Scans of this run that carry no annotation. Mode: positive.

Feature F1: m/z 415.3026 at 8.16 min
ProductMz|abundance
415.302|10000
283.263|6313
297.279|1875
284.267|1786
372.163|522

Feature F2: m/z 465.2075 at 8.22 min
ProductMz|abundance
385.292|10000
386.296|1765
419.175|1465
437.184|933
401.166|654
383.155|522
420.181|513
438.192|447
227.199|405

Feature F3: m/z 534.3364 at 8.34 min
ProductMz|abundance
534.338|10000
531.252|1849
532.261|721

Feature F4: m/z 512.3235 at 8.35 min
ProductMz|abundance
512.323|10000
429.319|1445
430.325|723
133.086|524

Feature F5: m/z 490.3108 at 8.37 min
ProductMz|abundance
490.311|10000
419.176|1400
401.166|1089
365.147|1055
437.181|1015
383.153|724
133.085|715
333.185|705
487.801|591
420.178|522

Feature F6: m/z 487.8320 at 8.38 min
ProductMz|abundance
419.176|10000
401.168|6055
365.147|4302
383.158|4155
333.184|3757
437.189|2629
133.084|2568
144.076|2484
402.174|2338

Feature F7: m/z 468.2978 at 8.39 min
ProductMz|abundance
468.297|10000
144.075|554
465.299|533
333.186|490
177.114|477

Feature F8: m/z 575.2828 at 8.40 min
ProductMz|abundance
575.283|10000
455.330|1829
215.127|951
495.327|633
283.260|520
284.266|435

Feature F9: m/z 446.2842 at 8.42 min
ProductMz|abundance
446.283|10000
443.280|1875
443.774|1630
133.088|1259
383.158|1014

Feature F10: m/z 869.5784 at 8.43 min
ProductMz|abundance
869.579|10000
575.276|353

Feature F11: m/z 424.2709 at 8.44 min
ProductMz|abundance
324.326|10000
424.270|4619
422.263|602

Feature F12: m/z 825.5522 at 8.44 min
ProductMz|abundance
825.552|10000
133.083|138

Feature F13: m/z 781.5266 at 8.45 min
ProductMz|abundance
781.527|10000
177.111|69

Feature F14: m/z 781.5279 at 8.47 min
ProductMz|abundance
781.527|10000

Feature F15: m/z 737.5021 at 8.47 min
ProductMz|abundance
737.501|10000
133.086|78

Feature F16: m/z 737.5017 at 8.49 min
ProductMz|abundance
737.502|10000

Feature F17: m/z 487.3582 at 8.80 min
ProductMz|abundance
487.360|10000
417.205|549

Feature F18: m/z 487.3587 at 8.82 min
ProductMz|abundance
487.360|10000
417.215|474

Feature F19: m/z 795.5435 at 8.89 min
ProductMz|abundance
795.543|10000
385.176|148

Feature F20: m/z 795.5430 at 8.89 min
ProductMz|abundance
795.544|10000

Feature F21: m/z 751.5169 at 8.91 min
ProductMz|abundance
751.517|10000
750.566|247

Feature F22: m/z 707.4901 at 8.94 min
ProductMz|abundance
707.490|10000

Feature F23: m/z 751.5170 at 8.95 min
ProductMz|abundance
751.517|10000

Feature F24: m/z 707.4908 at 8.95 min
ProductMz|abundance
707.491|10000
184.077|72

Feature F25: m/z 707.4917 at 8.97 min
ProductMz|abundance
707.491|10000
177.115|93

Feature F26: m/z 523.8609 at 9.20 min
ProductMz|abundance
133.086|10000
333.186|7080
144.080|6885
177.113|5640
166.088|4280
421.237|4124

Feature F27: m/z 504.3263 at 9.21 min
ProductMz|abundance
504.326|10000
133.087|936
377.212|435

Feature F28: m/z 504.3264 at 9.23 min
ProductMz|abundance
504.327|10000
377.217|404
133.088|366
177.115|347
501.324|343

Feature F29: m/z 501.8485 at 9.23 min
ProductMz|abundance
133.085|10000
144.076|8540
333.185|7451
177.114|6416
377.215|5566
221.138|5190

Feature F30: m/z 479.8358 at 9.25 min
ProductMz|abundance
177.110|10000
133.086|7144
144.075|6387
377.214|5635
289.161|5117

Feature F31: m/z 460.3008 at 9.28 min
ProductMz|abundance
460.300|10000
144.077|738
359.249|538

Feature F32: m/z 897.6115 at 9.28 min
ProductMz|abundance
897.612|10000

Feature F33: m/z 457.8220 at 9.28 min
ProductMz|abundance
177.110|10000
352.359|4766
333.187|4607
144.073|3982

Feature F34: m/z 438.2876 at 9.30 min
ProductMz|abundance
438.286|10000
102.068|2036

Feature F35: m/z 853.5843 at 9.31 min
ProductMz|abundance
853.586|10000
133.084|168

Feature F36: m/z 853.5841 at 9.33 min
ProductMz|abundance
853.583|10000

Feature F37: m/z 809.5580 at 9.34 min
ProductMz|abundance
809.558|10000
195.099|91

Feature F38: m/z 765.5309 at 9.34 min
ProductMz|abundance
765.530|10000
283.262|791
184.072|485

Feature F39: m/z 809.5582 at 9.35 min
ProductMz|abundance
809.559|10000
807.602|80
184.071|76

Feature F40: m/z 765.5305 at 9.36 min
ProductMz|abundance
765.532|10000
283.260|100

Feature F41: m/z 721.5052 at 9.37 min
ProductMz|abundance
721.506|10000
283.265|395

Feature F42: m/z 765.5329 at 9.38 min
ProductMz|abundance
765.533|10000

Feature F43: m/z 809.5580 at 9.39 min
ProductMz|abundance
809.558|10000

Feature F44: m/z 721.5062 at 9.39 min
ProductMz|abundance
721.507|10000
283.262|326

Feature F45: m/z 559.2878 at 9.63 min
ProductMz|abundance
559.288|10000
439.341|830
440.344|398
142.938|334
455.337|294
479.330|285
556.355|268

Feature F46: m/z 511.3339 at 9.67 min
ProductMz|abundance
511.334|10000
133.085|605
221.142|534

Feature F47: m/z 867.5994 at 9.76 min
ProductMz|abundance
867.600|10000
867.467|643

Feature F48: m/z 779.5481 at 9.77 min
ProductMz|abundance
779.549|10000
184.074|882

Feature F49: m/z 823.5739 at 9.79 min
ProductMz|abundance
823.573|10000
823.445|458

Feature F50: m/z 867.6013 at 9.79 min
ProductMz|abundance
867.599|10000
867.468|432

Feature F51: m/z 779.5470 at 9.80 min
ProductMz|abundance
779.549|10000
184.073|753

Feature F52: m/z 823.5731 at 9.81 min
ProductMz|abundance
823.574|10000
184.072|135

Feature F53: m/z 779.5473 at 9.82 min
ProductMz|abundance
779.549|10000
184.074|339

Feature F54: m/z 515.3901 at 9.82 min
ProductMz|abundance
515.391|10000

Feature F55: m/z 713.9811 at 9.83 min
ProductMz|abundance
144.077|10000
133.086|9077
177.110|5044
166.090|4604

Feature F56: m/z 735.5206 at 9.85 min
ProductMz|abundance
735.522|10000
184.074|240
556.456|216

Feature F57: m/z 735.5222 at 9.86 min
ProductMz|abundance
735.522|10000
556.452|85

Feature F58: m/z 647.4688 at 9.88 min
ProductMz|abundance
647.470|10000
133.086|172

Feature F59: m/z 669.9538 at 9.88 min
ProductMz|abundance
177.113|10000
144.077|8525
133.085|6714
377.212|4966
667.543|4246

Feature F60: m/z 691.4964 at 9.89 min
ProductMz|abundance
691.497|10000
133.087|114

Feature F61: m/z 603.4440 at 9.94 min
ProductMz|abundance
603.443|10000
166.090|224

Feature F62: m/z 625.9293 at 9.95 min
ProductMz|abundance
283.261|10000
133.085|6421
177.112|4011
284.264|3909
166.092|3579
144.076|3416
241.183|2798
188.104|2551
289.166|2222
333.193|2181

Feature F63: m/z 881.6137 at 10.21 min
ProductMz|abundance
881.615|10000

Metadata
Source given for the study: Homo sapiens
Acquired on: maXis
This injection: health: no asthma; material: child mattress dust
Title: Mattress Dust
Tags: asthma
